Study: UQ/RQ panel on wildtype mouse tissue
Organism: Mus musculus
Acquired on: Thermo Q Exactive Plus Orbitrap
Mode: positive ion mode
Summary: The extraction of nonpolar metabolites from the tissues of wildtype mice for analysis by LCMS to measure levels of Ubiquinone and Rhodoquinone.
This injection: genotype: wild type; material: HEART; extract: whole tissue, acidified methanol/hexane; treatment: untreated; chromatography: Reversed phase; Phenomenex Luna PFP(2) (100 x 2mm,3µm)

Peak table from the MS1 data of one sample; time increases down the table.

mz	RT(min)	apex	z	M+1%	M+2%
810.554	8.78	1.4e4	-	-	-
905.628	8.78	2.1e4	1	64	-
693.459	8.78	1.8e4	-	-	-
647.473	8.78	1.7e4	-	-	-
813.613	8.78	1.4e4	-	-	-
890.647	8.78	1.3e4	-	-	-
707.480	8.78	1.3e4	-	-	-
817.591	8.78	1.1e4	-	-	-
934.694	8.78	2.0e4	-	-	-
605.531	8.78	1.9e4	1	22	-
721.498	8.78	1.3e4	-	-	-
820.602	8.78	1.2e4	-	-	-
774.573	8.78	1.2e4	-	-	-
691.495	8.78	1.2e4	-	-	-
834.589	8.78	1.6e4	-	-	-
635.467	8.78	1.5e4	-	-	-
726.466	8.78	1.1e4	-	-	-
847.630	8.78	1.1e4	-	-	-
946.723	8.79	1.1e4	-	-	-
881.656	8.79	2.6e4	-	-	-
934.709	8.79	1.6e4	-	-	-
842.677	8.79	1.4e4	1	58	-
845.612	8.79	1.3e4	-	-	-
649.441	8.79	2.2e4	1	36	-
940.757	8.79	1.6e4	-	-	-
967.659	8.79	1.3e4	-	-	-
638.603	8.80	2.1e4	-	-	-
762.561	8.80	1.2e4	-	-	-
796.539	8.81	1.5e4	-	-	-
879.611	8.81	2.4e4	-	-	-
905.637	8.81	2.0e4	-	-	-
928.717	8.81	1.8e4	1	64	-
915.721	8.81	1.8e4	-	-	-
751.522	8.81	1.6e4	-	-	-
967.685	8.81	1.6e4	-	-	-
927.700	8.81	1.5e4	-	-	-
810.565	8.81	1.3e4	-	-	-
929.695	8.81	1.3e4	-	-	-
819.592	8.81	1.7e4	-	-	-
677.474	8.81	1.4e4	-	-	-
902.694	8.81	1.3e4	-	-	-
834.600	8.82	1.6e4	-	-	-
949.661	8.82	1.5e4	-	-	-
926.709	8.82	1.3e4	-	-	-
660.500	8.82	1.3e4	-	-	-
726.465	8.82	1.2e4	-	-	-
945.711	8.82	1.1e4	-	-	-
642.512	8.82	1.6e4	-	-	-
638.617	8.82	1.5e4	-	-	-
881.661	8.83	2.2e4	-	-	-
857.670	8.83	1.7e4	-	-	-
792.576	8.83	1.3e4	-	-	-
855.638	8.83	1.1e4	-	-	-
811.578	8.83	1.1e4	-	-	-
842.692	8.83	1.3e4	-	-	-
757.467	8.83	1.1e4	-	-	-
941.737	8.83	1.7e4	-	-	-
701.414	8.83	1.2e4	-	-	-
934.713	8.84	1.5e4	-	-	-
843.692	8.84	1.1e4	-	-	-
801.595	8.84	1.3e4	-	-	-
834.593	8.85	1.7e4	-	-	-
686.544	8.85	1.4e4	-	-	-
638.603	8.85	2.0e4	-	-	-
898.753	8.85	2.7e4	-	-	-
865.682	8.85	1.7e4	-	-	-
677.475	8.85	1.6e4	-	-	-
940.737	8.85	1.2e4	-	-	-
716.553	8.86	1.6e4	-	-	-
677.485	8.86	1.5e4	-	-	-
799.582	8.86	1.1e4	-	-	-
858.670	8.87	1.7e4	-	-	-
940.753	8.87	1.5e4	-	-	-
887.709	8.87	1.5e4	-	-	-
926.706	8.87	1.3e4	-	-	-
946.725	8.87	1.3e4	-	-	-
802.595	8.87	1.2e4	-	-	-
830.645	8.87	1.2e4	-	-	-
837.594	8.87	1.2e4	-	-	-
748.555	8.87	1.1e4	-	-	-
881.655	8.87	2.4e4	1	85	-
929.696	8.87	1.7e4	1	53	-
619.437	8.87	1.5e4	-	-	-
880.614	8.87	1.4e4	-	-	-
840.663	8.87	1.3e4	-	-	-
967.663	8.87	1.3e4	-	-	-
770.621	8.87	1.1e4	-	-	-
898.761	8.88	2.5e4	-	-	-
861.602	8.88	2.0e4	1	58	-
941.723	8.88	1.6e4	-	-	-
701.398	8.88	1.4e4	-	-	-
761.587	8.88	1.2e4	-	-	-
886.704	8.88	2.3e4	-	-	-
881.643	8.88	2.1e4	-	-	-
841.678	8.88	1.9e4	-	-	-
931.682	8.88	1.8e4	-	-	-
801.601	8.88	1.7e4	-	-	-
750.520	8.88	1.6e4	-	-	-
949.658	8.88	1.5e4	-	-	-
845.619	8.88	1.4e4	-	-	-
906.654	8.88	1.2e4	-	-	-
721.503	8.88	1.1e4	-	-	-
944.717	8.88	1.2e4	1	87	-
901.697	8.88	1.1e4	-	-	-
843.701	8.88	1.2e4	-	-	-
610.613	8.89	2.8e4	1	48	-
647.474	8.89	1.5e4	-	-	-
727.468	8.89	1.5e4	-	-	-
699.401	8.89	1.4e4	-	-	-
721.492	8.89	1.2e4	-	-	-
797.540	8.89	1.2e4	-	-	-
777.577	8.89	1.1e4	-	-	-
899.737	8.89	1.9e4	-	-	-
786.597	8.89	1.2e4	-	-	-
914.733	8.89	1.6e4	-	-	-
757.463	8.89	1.2e4	-	-	-
932.683	8.89	1.2e4	-	-	-
661.498	8.90	1.3e4	-	-	-
619.436	8.90	1.6e4	-	-	-
880.602	8.90	1.5e4	-	-	-
953.717	8.90	1.4e4	-	-	-
793.575	8.90	1.2e4	-	-	-
638.617	8.91	1.3e4	-	-	-
774.440	8.91	1.5e4	-	-	-
949.646	8.91	1.5e4	1	69	-
905.635	8.92	1.9e4	1	69	-
925.722	8.92	1.7e4	-	-	-
834.587	8.92	1.4e4	-	-	-
901.672	8.92	1.1e4	-	-	-
834.594	8.92	1.5e4	-	-	-
811.572	8.92	1.2e4	-	-	-
951.687	8.92	1.8e4	-	-	-
693.469	8.92	1.7e4	1	51	-
814.645	8.92	1.6e4	-	-	-
788.896	8.92	1.5e4	-	-	-
730.563	8.92	1.5e4	-	-	-
940.750	8.92	1.4e4	-	-	-
926.709	8.92	1.4e4	-	-	-
699.403	8.92	1.3e4	-	-	-
945.729	8.92	1.2e4	-	-	-
704.517	8.92	1.2e4	-	-	-
947.744	8.92	1.2e4	-	-	-
705.501	8.92	1.1e4	1	69	-
918.706	8.93	1.9e4	-	-	-
899.727	8.93	1.8e4	-	-	-
889.654	8.93	1.8e4	-	-	-
619.428	8.93	1.8e4	-	-	-
943.719	8.93	1.7e4	-	-	-
635.463	8.93	1.7e4	-	-	-
839.642	8.93	1.5e4	-	-	-
753.509	8.93	1.3e4	-	-	-
902.694	8.93	1.2e4	-	-	-
837.587	8.93	1.2e4	-	-	-
946.720	8.93	1.2e4	-	-	-
898.752	8.93	2.6e4	-	-	-
713.445	8.93	2.3e4	-	-	-
927.706	8.93	1.8e4	-	-	-
732.552	8.93	1.4e4	-	-	-
872.729	8.93	1.2e4	-	-	-
735.530	8.93	1.2e4	-	-	-
868.706	8.93	2.5e4	-	-	-
915.709	8.93	2.0e4	-	-	-
929.693	8.93	1.2e4	-	-	-
865.682	8.93	1.9e4	-	-	-
931.678	8.94	1.6e4	-	-	-
881.640	8.94	2.2e4	-	-	-
934.692	8.94	2.1e4	-	-	-
721.498	8.94	1.2e4	-	-	-
953.730	8.94	1.2e4	-	-	-
810.571	8.94	1.4e4	-	-	-
633.450	8.94	1.3e4	-	-	-
638.603	8.95	1.9e4	-	-	-
928.716	8.95	1.6e4	-	-	-
924.752	8.95	1.6e4	-	-	-
661.500	8.95	1.3e4	-	-	-
842.674	8.95	1.2e4	-	-	-
934.713	8.95	1.8e4	-	-	-
949.658	8.95	1.6e4	-	-	-
818.595	8.95	1.1e4	-	-	-
845.624	8.95	1.2e4	-	-	-
839.646	8.95	1.2e4	-	-	-
817.590	8.95	1.1e4	-	-	-
699.407	8.96	1.3e4	-	-	-
898.760	8.96	2.4e4	-	-	-
880.622	8.96	1.1e4	-	-	-
679.481	8.96	2.1e4	-	-	-
810.559	8.96	1.5e4	-	-	-
864.628	8.96	1.3e4	-	-	-
726.464	8.96	1.2e4	-	-	-
967.684	8.96	1.2e4	-	-	-
809.568	8.96	1.1e4	-	-	-
677.471	8.97	1.3e4	-	-	-
944.713	8.97	1.1e4	-	-	-
838.608	8.97	1.1e4	-	-	-
857.672	8.97	1.4e4	-	-	-
914.734	8.97	1.6e4	-	-	-
929.700	8.97	1.3e4	-	-	-
861.604	8.97	2.0e4	-	-	-
865.675	8.97	1.9e4	-	-	-
638.601	8.97	1.7e4	-	-	-
905.629	8.98	1.9e4	-	-	-
775.578	8.98	1.3e4	-	-	-
902.686	8.98	1.1e4	-	-	-
737.552	8.98	2.5e4	-	-	-
642.511	8.98	1.7e4	-	-	-
647.473	8.98	1.6e4	-	-	-
882.653	8.98	1.5e4	-	-	-
750.524	8.98	1.4e4	-	-	-
666.458	8.98	1.2e4	-	-	-
649.434	8.99	1.9e4	-	-	-
941.726	8.99	1.7e4	1	53	-
951.680	8.99	1.7e4	1	44	-
760.580	8.99	1.6e4	-	-	-
611.354	8.99	1.6e4	-	-	-
643.371	8.99	1.3e4	-	-	-
837.587	8.99	1.2e4	-	-	-
785.585	8.99	1.1e4	-	-	-
969.715	8.99	1.1e4	-	-	-
635.465	8.99	1.9e4	-	-	-
788.608	8.99	1.5e4	-	-	-
945.730	8.99	1.5e4	-	-	-
732.554	8.99	1.4e4	-	-	-
855.644	8.99	1.2e4	-	-	-
629.500	8.99	1.1e4	-	-	-
915.703	8.99	1.9e4	-	-	-
931.677	8.99	1.7e4	-	-	-
619.431	8.99	1.7e4	-	-	-
748.543	8.99	1.1e4	-	-	-
621.436	8.99	2.7e4	-	-	-
886.702	8.99	2.3e4	1	69	-
857.668	8.99	1.6e4	-	-	-
889.650	8.99	1.5e4	-	-	-
707.478	8.99	1.4e4	-	-	-
899.725	8.99	1.4e4	-	-	-
716.547	8.99	1.2e4	-	-	-
794.615	8.99	1.1e4	-	-	-
683.444	9.00	1.2e4	-	-	-
872.738	9.00	1.1e4	-	-	-
767.528	9.00	1.2e4	-	-	-
880.601	9.00	1.4e4	-	-	-
801.591	9.00	1.4e4	-	-	-
639.418	9.00	1.3e4	-	-	-
757.455	9.00	1.3e4	-	-	-
843.690	9.00	1.1e4	-	-	-
836.581	9.01	1.4e4	-	-	-
967.657	9.01	1.4e4	1	53	-
927.709	9.01	1.9e4	-	-	-
905.622	9.01	1.9e4	-	-	-
661.498	9.01	1.8e4	-	-	-
819.596	9.01	1.8e4	-	-	-
640.590	9.01	1.7e4	-	-	-
931.684	9.01	1.6e4	-	-	-
792.565	9.01	1.4e4	-	-	-
753.505	9.01	1.3e4	-	-	-
687.409	9.01	1.2e4	-	-	-
813.614	9.01	1.2e4	-	-	-
793.568	9.01	1.2e4	-	-	-
845.615	9.01	1.2e4	-	-	-
721.496	9.01	1.2e4	-	-	-
857.658	9.01	1.2e4	-	-	-
944.722	9.01	1.1e4	-	-	-
946.723	9.01	1.1e4	-	-	-
673.522	9.01	1.1e4	-	-	-
611.617	9.01	1.4e4	-	-	-
710.511	9.01	1.3e4	-	-	-
645.506	9.01	1.2e4	-	-	-
723.503	9.01	1.6e4	1	62	-
690.524	9.01	1.1e4	-	-	-
834.596	9.02	1.7e4	-	-	-
686.408	9.02	2.6e4	-	-	-
865.678	9.02	1.6e4	-	-	-
647.472	9.02	1.5e4	-	-	-
820.602	9.02	1.2e4	-	-	-
890.650	9.02	1.2e4	-	-	-
688.525	9.02	1.9e4	-	-	-
633.455	9.02	1.2e4	-	-	-
811.582	9.02	1.1e4	-	-	-
614.492	9.03	1.6e4	-	-	-
931.684	9.03	1.4e4	-	-	-
792.577	9.03	1.3e4	-	-	-
638.602	9.04	1.7e4	-	-	-
796.537	9.04	1.2e4	1	69	-
757.465	9.04	1.1e4	-	-	-
939.742	9.04	2.8e4	-	-	-
929.700	9.04	1.8e4	-	-	-
889.667	9.04	1.5e4	-	-	-
699.407	9.04	1.4e4	-	-	-
862.600	9.04	1.4e4	-	-	-
842.672	9.04	1.1e4	-	-	-
701.401	9.04	1.5e4	-	-	-
840.666	9.04	1.5e4	-	-	-
836.581	9.04	1.4e4	-	-	-
902.696	9.04	1.3e4	-	-	-
864.619	9.04	1.3e4	-	-	-
830.643	9.04	1.2e4	-	-	-
887.693	9.04	1.7e4	-	-	-
640.591	9.04	1.6e4	-	-	-
834.587	9.04	1.4e4	-	-	-
661.495	9.05	1.3e4	-	-	-
601.470	9.05	1.1e4	-	-	-
934.880	9.05	1.4e4	-	-	-
967.670	9.05	1.1e4	-	-	-
881.648	9.05	2.2e4	-	-	-
766.530	9.05	2.1e4	-	-	-
845.616	9.05	1.5e4	-	-	-
950.659	9.05	1.1e4	-	-	-
761.582	9.05	1.1e4	-	-	-
813.623	9.05	1.2e4	-	-	-
801.599	9.06	1.5e4	-	-	-
705.508	9.06	1.1e4	-	-	-
619.427	9.06	1.4e4	-	-	-
949.638	9.06	1.3e4	-	-	-
774.579	9.06	1.1e4	-	-	-
785.593	9.06	1.1e4	-	-	-
686.408	9.07	2.2e4	-	-	-
707.482	9.07	1.4e4	-	-	-
621.428	9.07	2.2e4	-	-	-
649.441	9.07	1.9e4	-	-	-
801.604	9.07	1.4e4	-	-	-
839.644	9.07	1.2e4	-	-	-
905.636	9.07	2.2e4	-	-	-
863.615	9.07	2.0e4	1	52	-
775.574	9.07	1.9e4	-	-	-
855.654	9.07	1.5e4	1	58	98
929.713	9.07	1.5e4	-	-	-
940.743	9.07	1.5e4	-	-	-
928.718	9.07	1.4e4	-	-	-
926.710	9.07	1.2e4	-	-	-
953.727	9.07	1.2e4	-	-	-
770.611	9.07	1.1e4	-	-	-
767.531	9.07	1.2e4	-	-	-
886.697	9.08	2.0e4	1	82	-
941.730	9.08	1.6e4	1	67	-
931.686	9.08	1.5e4	-	-	-
675.505	9.08	1.1e4	-	-	-
814.650	9.08	1.2e4	-	-	-
929.693	9.08	1.1e4	-	-	-
762.560	9.08	1.1e4	-	-	-
638.617	9.08	2.0e4	-	-	-
905.624	9.08	1.6e4	-	-	-
614.484	9.08	1.6e4	-	-	-
834.600	9.08	1.3e4	-	-	-
633.447	9.08	1.2e4	-	-	-
716.559	9.08	1.2e4	-	-	-
793.576	9.08	1.2e4	-	-	-
744.578	9.08	1.1e4	-	-	-
788.615	9.09	1.2e4	-	-	-
757.454	9.09	1.2e4	-	-	-
773.448	9.10	2.6e4	-	-	-
834.589	9.10	1.4e4	-	-	-
811.584	9.10	1.1e4	-	-	-
899.724	9.10	1.6e4	-	-	-
929.706	9.10	1.3e4	-	-	-
846.624	9.10	1.3e4	-	-	-
906.646	9.10	1.3e4	-	-	-
843.681	9.10	1.2e4	-	-	-
810.567	9.11	1.5e4	-	-	-
880.628	9.11	1.3e4	-	-	-
817.595	9.11	1.3e4	-	-	-
645.505	9.11	1.1e4	-	-	-
792.565	9.11	1.2e4	-	-	-
614.490	9.11	1.7e4	-	-	-
617.467	9.11	1.2e4	-	-	-
928.714	9.11	1.3e4	-	-	-
701.400	9.12	1.3e4	-	-	-
813.626	9.12	1.1e4	-	-	-
693.462	9.12	1.3e4	-	-	-
924.774	9.12	1.8e4	-	-	-
967.682	9.12	1.3e4	-	-	-
788.605	9.12	1.2e4	-	-	-
638.617	9.13	1.9e4	1	34	-
642.511	9.13	1.6e4	-	-	-
732.546	9.13	1.4e4	-	-	-
941.715	9.13	1.2e4	-	-	-
881.650	9.13	2.6e4	-	-	-
748.548	9.13	1.4e4	-	-	-
747.522	9.13	1.1e4	-	-	-
723.507	9.14	1.8e4	-	-	-
857.667	9.14	1.7e4	-	-	-
951.668	9.14	1.6e4	-	-	-
889.648	9.14	1.6e4	-	-	-
801.599	9.14	1.6e4	1	76	76
949.660	9.14	1.5e4	-	-	-
811.576	9.14	1.1e4	-	-	-
927.708	9.14	2.1e4	-	-	-
776.574	9.14	1.4e4	-	-	-
836.576	9.14	1.3e4	-	-	-
906.646	9.14	1.3e4	-	-	-
864.630	9.14	1.3e4	-	-	-
701.413	9.14	1.2e4	-	-	-
773.566	9.14	1.1e4	-	-	-
839.663	9.14	1.1e4	-	-	-
749.535	9.14	1.1e4	-	-	-
815.646	9.14	1.1e4	-	-	-
635.458	9.15	1.8e4	-	-	-
649.435	9.15	1.9e4	-	-	-
861.605	9.15	1.8e4	-	-	-
619.432	9.15	1.7e4	-	-	-
647.472	9.15	1.5e4	-	-	-
929.696	9.15	1.5e4	-	-	-
